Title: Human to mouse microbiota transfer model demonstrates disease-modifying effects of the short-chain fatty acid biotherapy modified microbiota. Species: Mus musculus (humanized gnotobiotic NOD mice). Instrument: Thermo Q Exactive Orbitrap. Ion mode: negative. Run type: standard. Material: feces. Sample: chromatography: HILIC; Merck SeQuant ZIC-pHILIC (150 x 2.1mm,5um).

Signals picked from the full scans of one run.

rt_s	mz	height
773	144.9754	3.6e6
774	162.9600	9.6e5
776	188.9054	3.7e5
777	126.9050	3.0e6
784	223.0724	1.3e6
784	206.0460	3.4e5
784	245.0544	2.1e5
786	180.0666	4.8e5
787	151.0611	1.2e6
799	311.8916	3.1e5
799	503.8235	1.8e5
811	417.8557	3.2e5
812	450.8420	2.7e5
815	291.8953	4.6e5
815	397.8594	3.8e5
819	96.9697	6.4e5
819	193.0716	1.7e5
824	115.0037	3.2e5
829	434.8428	2.6e5
831	364.8732	4.0e5
831	352.8638	1.8e5
832	134.8653	1.9e5
832	132.8678	1.9e5
834	344.8771	5.4e5
836	179.0495	3.4e5
836	238.9131	1.7e5
851	179.0561	1.2e6
851	215.0328	7.0e5
851	89.0243	2.6e5
851	161.0455	2.3e5
851	113.0244	2.1e5
852	242.0518	4.1e5
860	394.8507	4.6e5
863	145.0506	1.7e5
865	331.0449	3.9e5
865	500.8160	3.3e5
866	195.0510	1.8e6
868	96.9697	7.2e5
870	98.9668	3.1e5
873	118.0510	4.3e5
874	215.1150	1.3e6
875	487.3055	8.4e5
879	154.0622	1.1e6
880	165.0193	4.9e5
880	213.0170	2.7e5
892	110.9852	2.8e5
902	188.1041	1.2e6
902	173.0931	9.8e5
906	131.0350	2.8e6
915	132.0302	5.6e5
915	300.0490	2.6e5
928	124.0073	1.7e6
941	117.0193	2.5e6
954	174.0884	2.5e5
957	104.0353	3.1e5
959	286.0787	5.5e5
961	179.0350	2.7e5
976	167.9972	4.2e5
982	239.0167	2.2e5
983	96.9697	8.0e5
987	168.9907	2.3e5
990	289.0330	2.1e5
996	258.0385	2.8e5
998	204.9132	3.9e5
1001	133.0142	8.2e5
1001	189.0517	6.4e5
1002	146.0459	2.3e5
1006	115.0037	6.0e5
1008	310.8777	3.0e5
1010	116.9595	6.2e5
1010	350.8698	2.3e5
1012	244.9058	2.8e5
1016	160.9494	4.9e5
1019	362.0508	2.0e5
1032	410.8246	2.2e5
1032	344.8533	1.9e5
1048	361.8655	1.7e5
1069	308.8828	1.8e5
1072	328.8789	5.1e5
1075	235.9046	2.0e5
1075	341.8687	1.9e5
1078	222.9149	6.7e5
1078	288.8857	3.1e5
1081	172.9579	6.6e5
1086	262.9074	3.9e5
1086	255.9009	2.1e5
1088	199.9693	5.7e5
1098	98.9668	2.1e5
1111	330.8705	1.8e5
1112	264.8987	2.6e5
1112	324.8531	1.8e5
1115	96.9695	5.2e5
1122	98.9668	1.9e5
1124	216.9093	9.6e5
1124	158.9345	7.7e5
1124	152.9176	5.3e5
1124	238.8914	3.8e5
1125	96.9600	9.0e6
1125	194.9275	8.6e5
1125	98.9559	4.5e5
